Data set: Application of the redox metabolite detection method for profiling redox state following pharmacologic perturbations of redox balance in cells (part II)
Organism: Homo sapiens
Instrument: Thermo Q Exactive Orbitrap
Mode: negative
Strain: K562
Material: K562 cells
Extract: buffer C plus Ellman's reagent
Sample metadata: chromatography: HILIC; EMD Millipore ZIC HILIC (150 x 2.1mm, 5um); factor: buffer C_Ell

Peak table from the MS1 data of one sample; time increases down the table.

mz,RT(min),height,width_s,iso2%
574.938,10.69,1.2e5,16,-
154.999,10.69,1.1e5,35,-
296.895,10.69,1.0e5,17,-
330.880,10.69,9.4e4,15,-
241.012,10.69,9.4e4,10,-
576.900,10.69,8.4e4,10,-
428.859,10.69,7.3e4,12,-
276.980,10.69,6.4e4,7,-
226.018,10.69,5.8e4,18,-
236.037,10.69,5.8e4,7,-
220.147,10.69,5.6e4,6,-
654.766,10.69,5.4e4,13,-
319.037,10.71,2.8e5,11,-
246.073,10.71,7.4e4,14,-
178.940,10.73,3.3e5,17,-
434.865,10.73,2.8e5,18,-
96.973,10.73,2.5e5,17,-
228.028,10.73,1.4e5,18,-
308.058,10.73,1.2e5,16,-
133.008,10.73,1.2e5,13,-
382.551,10.73,1.0e5,13,-
496.863,10.73,7.8e4,5,-
157.087,10.73,7.7e4,22,-
427.054,10.73,7.0e4,9,-
136.962,10.73,6.5e4,15,-
96.995,10.73,5.8e4,9,-
171.067,10.73,5.6e4,9,-
89.024,10.77,6.8e5,50,-
275.022,10.77,6.8e5,6,-
299.015,10.77,5.4e5,11,-
198.918,10.77,4.1e5,19,-
170.997,10.77,2.5e5,45,-
319.012,10.77,2.1e5,9,-
492.943,10.77,1.8e5,25,-
274.025,10.77,1.6e5,7,-
269.027,10.77,1.3e5,14,-
398.887,10.77,1.3e5,15,-
274.981,10.77,1.2e5,9,-
437.177,10.77,1.2e5,15,-
230.991,10.77,1.2e5,13,-
212.003,10.77,1.1e5,65,-
393.013,10.77,1.1e5,11,-
119.017,10.77,1.0e5,11,-
312.978,10.77,1.0e5,8,-
351.038,10.77,1.0e5,10,-
380.946,10.77,9.0e4,12,-
238.977,10.77,8.8e4,6,-
395.028,10.77,8.6e4,10,-
374.997,10.77,6.7e4,6,-
424.042,10.77,6.1e4,9,-
431.038,10.77,6.1e4,11,-
349.023,10.78,2.7e5,10,-
423.162,10.78,1.8e5,18,-
361.019,10.78,1.0e5,12,-
379.029,10.78,7.3e4,11,-
335.990,10.78,7.3e4,11,-
177.004,10.80,7.2e5,19,-
334.880,10.80,5.3e5,18,-
179.065,10.80,4.8e5,11,-
125.025,10.80,4.7e5,13,-
96.960,10.80,4.1e5,19,-
179.063,10.80,3.4e5,11,-
238.012,10.80,2.9e5,7,-
377.014,10.80,2.0e5,10,-
193.036,10.80,1.9e5,13,-
454.977,10.80,1.8e5,19,-
401.016,10.80,1.7e5,18,-
409.146,10.80,1.7e5,19,-
852.115,10.80,1.6e5,9,-
137.987,10.80,1.5e5,28,-
254.698,10.80,1.3e5,11,-
314.993,10.80,1.1e5,11,-
323.062,10.80,1.1e5,15,-
398.957,10.80,1.1e5,9,-
226.012,10.80,9.5e4,11,-
118.999,10.80,9.5e4,24,-
378.982,10.80,9.5e4,18,-
290.982,10.80,9.2e4,6,-
189.004,10.80,8.9e4,9,-
364.945,10.80,7.4e4,9,-
347.003,10.80,7.3e4,6,-
275.014,10.80,7.3e4,5,-
285.019,10.80,7.3e4,13,-
348.026,10.80,7.0e4,10,-
412.957,10.80,6.6e4,6,-
245.039,10.80,6.0e4,15,-
410.956,10.80,5.5e4,4,-
258.039,10.80,5.5e4,6,-
519.052,10.82,2.1e5,10,-
236.903,10.82,2.1e5,11,-
266.968,10.84,7.4e5,12,-
273.002,10.84,6.1e5,12,-
359.120,10.84,4.3e5,8,-
201.038,10.84,3.8e5,13,-
141.020,10.84,3.6e5,13,-
395.065,10.84,3.6e5,11,-
325.185,10.84,3.4e5,17,-
311.169,10.84,3.4e5,21,10
133.009,10.84,2.9e5,13,-
342.523,10.84,2.8e5,6,-
174.947,10.84,2.8e5,28,-
152.989,10.84,2.7e5,17,-
159.030,10.84,2.4e5,15,-
365.054,10.84,2.0e5,9,-
285.997,10.84,2.0e5,12,-
304.992,10.84,1.8e5,13,-
397.080,10.84,1.7e5,10,-
195.051,10.84,1.7e5,15,-
403.556,10.84,1.7e5,12,-
353.507,10.84,1.6e5,10,-
387.118,10.84,1.5e5,11,-
370.979,10.84,1.5e5,11,-
177.041,10.84,1.4e5,13,-
72.993,10.84,1.3e5,17,-
215.033,10.84,1.3e5,11,-
321.064,10.84,1.3e5,9,-
345.024,10.84,1.2e5,9,-
745.902,10.84,1.1e5,30,-
396.084,10.84,1.1e5,6,-
314.980,10.84,9.9e4,14,-
275.041,10.84,9.2e4,10,-
309.047,10.84,9.0e4,9,-
143.035,10.84,8.9e4,26,-
320.453,10.84,8.7e4,6,-
239.077,10.84,8.0e4,9,-
396.961,10.84,7.6e4,26,-
410.485,10.84,7.6e4,6,-
317.033,10.84,7.4e4,6,-
135.945,10.84,7.2e4,24,-
236.041,10.84,7.1e4,6,-
158.127,10.84,7.1e4,11,-
475.031,10.84,6.8e4,6,-
519.205,10.84,6.2e4,17,-
496.933,10.84,5.6e4,9,-
282.252,10.84,5.4e4,6,-
549.063,10.86,1.0e5,10,-
429.021,10.86,9.8e4,11,-
451.051,10.86,7.2e4,11,-
254.913,10.87,5.5e5,12,-
312.464,10.87,4.2e5,9,-
708.025,10.87,4.0e5,11,-
641.915,10.87,2.7e5,18,-
235.014,10.87,2.6e5,9,-
467.045,10.87,2.5e5,13,-
739.893,10.87,2.3e5,15,-
199.002,10.87,1.5e5,13,-
339.200,10.87,1.5e5,16,-
395.969,10.87,1.4e5,24,-
184.986,10.87,1.3e5,9,-
351.057,10.87,1.2e5,10,-
270.986,10.87,1.2e5,15,-
379.070,10.87,1.1e5,7,-
435.055,10.87,9.4e4,9,-
394.068,10.87,9.3e4,7,-
297.153,10.87,9.0e4,16,-
437.034,10.87,7.3e4,11,-
123.009,10.87,7.0e4,26,-
309.102,10.87,6.8e4,19,-
674.929,10.87,6.7e4,11,-
321.048,10.87,6.5e4,16,-
341.073,10.87,6.4e4,11,-
313.463,10.87,6.4e4,9,-
265.148,10.87,5.9e4,9,-
482.961,10.87,5.9e4,9,-
421.227,10.89,2.5e5,26,-
252.491,10.89,1.7e5,17,-
516.973,10.91,8.1e5,10,-
603.967,10.91,5.4e5,12,-
723.915,10.91,5.2e5,17,18
392.904,10.91,2.8e5,15,-
174.017,10.91,2.5e5,32,-
626.938,10.91,2.1e5,13,-
152.927,10.91,1.5e5,37,-
264.952,10.91,1.1e5,4,-
565.962,10.91,1.1e5,9,-
682.919,10.91,1.1e5,9,-
576.951,10.91,9.9e4,5,-
647.920,10.91,9.7e4,8,-
312.965,10.91,7.9e4,9,-
821.896,10.91,7.6e4,9,-
230.997,10.91,7.2e4,12,-
579.075,10.91,6.7e4,6,-
98.967,10.91,6.4e4,9,-
494.976,10.91,6.1e4,11,-
396.068,10.91,5.7e4,9,-
535.037,10.93,5.8e5,12,7
535.948,10.93,7.5e4,5,-
261.008,10.95,8.6e5,11,6
134.047,10.95,7.3e5,19,-
264.474,10.95,4.8e5,14,-
90.971,10.95,4.4e5,28,-
543.935,10.95,4.2e5,12,-
505.957,10.95,3.3e5,11,-
545.969,10.95,3.1e5,14,25
524.962,10.95,2.3e5,11,-
561.948,10.95,2.3e5,15,-
346.056,10.95,2.3e5,20,-
497.055,10.95,2.2e5,10,-
627.936,10.95,1.8e5,10,-
417.021,10.95,1.5e5,29,-
271.464,10.95,1.5e5,13,-
226.996,10.95,1.4e5,14,-
505.938,10.95,1.3e5,15,-
365.037,10.95,1.2e5,6,-
573.950,10.95,1.1e5,10,-
633.930,10.95,8.7e4,12,-
549.939,10.95,7.1e4,24,-
264.977,10.95,7.0e4,11,-
645.924,10.95,5.7e4,9,-
121.030,10.98,9.2e5,13,-
182.997,10.98,2.0e5,15,-
629.252,10.98,1.5e5,18,-
519.191,10.98,1.4e5,20,-
533.207,10.98,1.3e5,14,-
203.068,10.98,9.8e4,15,-
119.035,10.98,8.2e4,17,-
584.940,10.98,7.1e4,15,-
136.950,10.98,7.1e4,9,-
558.913,10.98,6.9e4,14,-
602.995,10.98,6.7e4,5,-
302.052,10.98,6.0e4,6,-
391.034,11.00,1.1e5,6,-
440.999,11.00,6.7e4,24,-
625.949,11.02,4.0e5,14,-
135.024,11.02,2.9e5,11,-
304.982,11.02,2.4e5,20,-
155.000,11.02,1.1e5,11,-
469.030,11.02,9.6e4,11,-
184.002,11.02,9.4e4,11,-
297.883,11.02,8.2e4,60,-
565.109,11.02,7.4e4,13,-
158.127,11.02,7.3e4,96,-
335.158,11.02,6.7e4,13,-
202.072,11.02,5.7e4,26,-
565.013,11.04,9.5e4,13,-
547.222,11.04,7.9e4,13,-
565.003,11.05,1.9e5,16,-
546.503,11.05,1.9e5,12,-
272.000,11.05,1.1e5,11,-
111.020,11.05,1.1e5,17,-
283.023,11.05,8.4e4,13,-
250.145,11.05,8.2e4,17,-
182.059,11.05,8.2e4,39,-
341.110,11.05,5.8e4,15,-
152.986,11.09,5.1e5,11,-
438.983,11.09,4.8e5,14,-
415.037,11.09,3.6e5,20,-
587.032,11.09,3.1e5,14,-
536.960,11.09,2.3e5,12,-
118.051,11.09,9.9e4,59,-
554.494,11.09,9.0e4,6,-
522.042,11.09,8.1e4,13,-
323.029,11.09,7.6e4,13,-
102.056,11.09,6.6e4,28,-
735.990,11.09,6.6e4,13,-
124.040,11.09,6.4e4,92,-
595.491,11.09,6.4e4,4,-
141.264,11.09,6.3e4,13,-
795.057,11.09,6.2e4,9,-
308.979,11.11,2.2e5,13,-
289.116,11.13,6.3e5,10,-
456.993,11.13,2.2e5,11,-
328.938,11.13,1.4e5,22,-
782.990,11.13,1.2e5,15,-
453.021,11.13,1.1e5,11,-
387.093,11.13,8.3e4,9,-
95.980,11.13,8.1e4,72,-
685.011,11.14,3.9e5,14,5
189.052,11.16,2.2e5,15,-
527.066,11.16,1.8e5,15,-
273.025,11.16,1.1e5,20,-
427.959,11.16,6.7e4,24,-
104.035,11.16,6.5e4,30,-
176.020,11.16,5.6e4,9,-
437.019,11.18,5.7e4,11,-
536.069,11.20,3.2e5,11,-
326.974,11.20,2.2e5,30,-
228.997,11.20,2.2e5,35,-
742.072,11.20,1.9e5,17,-
112.988,11.20,1.8e5,11,-
362.052,11.20,1.3e5,12,-
197.977,11.20,1.2e5,11,-
309.507,11.20,1.0e5,7,-
332.063,11.20,9.1e4,12,-
157.012,11.20,8.7e4,37,-
288.918,11.20,7.9e4,13,-
144.111,11.20,6.9e4,98,-
91.022,11.23,8.8e5,7,-
135.025,11.23,1.6e5,20,-
122.033,11.23,1.2e5,57,-
100.040,11.23,8.4e4,31,-
135.038,11.23,8.3e4,20,-
426.955,11.27,4.0e5,34,-
349.055,11.27,2.6e5,20,-
425.040,11.27,2.3e5,35,-
135.036,11.27,1.9e5,28,-
178.051,11.27,1.4e5,15,-
489.027,11.27,7.9e4,14,-
96.977,11.27,6.2e4,41,-
579.075,11.27,6.1e4,9,-
187.098,11.27,5.5e4,61,-
401.061,11.31,7.5e5,11,3
467.045,11.31,6.9e5,11,4
519.053,11.31,5.4e5,8,6
563.115,11.31,3.4e5,9,7
199.001,11.31,1.7e5,11,-
132.030,11.31,1.2e5,15,-
435.055,11.31,8.0e4,8,-
175.036,11.31,7.9e4,11,-
788.005,11.31,7.8e4,9,-
766.024,11.31,7.7e4,11,-
574.938,11.31,6.2e4,13,-
325.066,11.31,6.0e4,11,-
424.042,11.31,6.0e4,25,-
463.014,11.31,5.8e4,12,-
226.018,11.31,5.5e4,14,-
285.073,11.33,8.7e5,11,2
362.998,11.33,2.8e5,11,-
523.058,11.33,2.0e5,12,-
685.115,11.33,1.4e5,9,10
639.014,11.33,5.8e4,8,-
154.975,11.34,3.3e5,13,-
489.077,11.34,2.7e5,10,-
378.982,11.34,2.5e5,13,-
373.101,11.34,2.1e5,12,-
372.004,11.34,2.1e5,15,-
476.959,11.34,1.8e5,13,-
447.064,11.34,1.0e5,13,-
545.040,11.34,8.0e4,11,-
541.034,11.34,7.1e4,9,-
259.008,11.34,6.1e4,4,-
459.066,11.34,6.0e4,8,-
304.061,11.34,5.8e4,13,-
511.106,11.34,5.6e4,11,-
185.082,11.34,5.5e4,17,-
445.016,11.38,3.3e5,10,-
400.994,11.38,1.4e5,11,-
282.963,11.38,1.0e5,15,-
152.035,11.38,6.9e4,91,-
361.019,11.38,6.8e4,16,-
416.954,11.38,5.6e4,10,-
241.012,11.40,5.7e5,11,-
370.979,11.40,2.2e5,12,-
275.089,11.42,3.4e5,11,-
368.060,11.42,1.7e5,12,5
338.990,11.42,1.2e5,14,-
129.056,11.42,8.1e4,107,-
142.999,11.42,7.2e4,28,-
220.065,11.42,5.7e4,9,-
469.982,11.42,5.7e4,12,-
89.025,11.45,5.8e5,24,-
371.539,11.45,5.3e5,13,-
744.088,11.45,5.0e5,15,7
135.971,11.45,2.4e5,139,-
197.977,11.45,1.4e5,28,-
201.136,11.45,9.2e4,17,-
121.041,11.45,7.5e4,78,-
289.068,11.45,7.4e4,11,-
145.051,11.45,6.3e4,72,-
532.842,11.45,5.5e4,20,-
440.133,11.47,3.2e5,12,-
402.012,11.47,2.9e5,23,-
304.945,11.47,8.7e4,14,-
219.563,11.49,2.6e5,13,-
275.018,11.49,2.3e5,13,-
353.009,11.49,2.3e5,15,-
241.060,11.49,1.8e5,26,-
766.071,11.49,5.6e4,13,-
395.024,11.52,8.3e4,24,-
295.031,11.54,5.8e4,14,-
216.929,11.56,5.4e5,33,-
314.906,11.56,3.1e5,33,-
149.009,11.56,2.8e5,24,-
643.120,11.56,2.2e5,13,16
161.009,11.56,9.3e4,107,-
321.055,11.56,7.7e4,16,-
206.031,11.56,7.7e4,15,-
348.956,11.56,7.3e4,25,-
197.999,11.56,6.6e4,41,-
434.865,11.58,1.0e5,21,-
336.888,11.60,1.3e5,31,-
143.108,11.63,5.2e5,17,-
146.046,11.63,2.4e5,17,-
338.067,11.63,1.0e5,11,-
190.036,11.63,9.7e4,13,-
122.968,11.63,7.5e4,31,-
238.911,11.63,6.0e4,30,-
367.053,11.67,2.4e5,27,-
385.063,11.67,8.3e4,22,-
192.920,11.67,6.5e4,28,-
136.963,11.67,6.5e4,46,-
465.983,11.71,2.0e5,21,-
380.544,11.71,1.2e5,13,-
243.472,11.71,5.5e4,10,-
94.981,11.74,9.4e5,11,-
199.970,11.74,6.7e5,15,-
88.988,11.74,3.2e5,57,-
374.998,11.74,3.1e5,11,6
152.989,11.74,2.9e5,63,-
205.036,11.74,1.3e5,17,-
